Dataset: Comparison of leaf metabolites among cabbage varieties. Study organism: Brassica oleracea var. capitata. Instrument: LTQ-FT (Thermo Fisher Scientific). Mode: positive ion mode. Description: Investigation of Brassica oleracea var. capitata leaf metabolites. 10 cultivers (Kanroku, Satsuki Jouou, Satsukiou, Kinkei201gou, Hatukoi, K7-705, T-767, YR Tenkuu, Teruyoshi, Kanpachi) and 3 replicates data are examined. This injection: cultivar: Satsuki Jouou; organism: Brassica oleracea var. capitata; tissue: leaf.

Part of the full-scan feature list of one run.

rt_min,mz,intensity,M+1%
39.82,338.341,4.5e4,-
39.82,1146.755,1.0e4,-
39.82,811.877,6.9e3,-
39.85,1121.731,1.7e4,-
39.85,288.253,1.5e4,-
39.85,540.938,6.8e3,-
39.88,610.274,1.9e4,-
39.88,377.046,1.1e4,-
39.88,541.615,1.1e4,-
39.88,376.051,6.8e3,-
39.91,1124.755,8.1e3,-
39.94,253.086,2.9e4,-
39.94,308.000,2.6e4,-
39.94,383.367,1.5e4,-
39.97,540.593,1.3e4,-
39.97,835.518,9.4e3,-
39.97,520.355,7.1e3,-
40.00,728.366,1.1e4,-
40.00,725.476,7.5e3,-
40.00,266.227,6.8e3,-
40.03,541.281,3.2e4,-
40.03,382.029,3.0e4,-
40.03,1495.751,1.7e4,-
40.03,378.018,8.6e3,-
40.03,565.350,6.6e3,-
40.06,381.035,3.9e4,-
40.06,540.631,8.1e3,-
40.09,266.232,4.5e4,-
40.12,836.537,1.3e4,-
40.12,546.278,1.2e4,-
40.12,377.047,1.1e4,-
40.15,249.206,1.8e4,-
40.15,727.330,8.5e3,-
40.18,707.480,1.0e4,-
40.21,266.232,4.0e4,-
40.21,376.305,3.5e4,-
40.21,480.157,1.4e4,-
40.24,1119.766,1.2e4,-
40.27,551.351,2.9e4,83
40.27,628.194,1.5e4,-
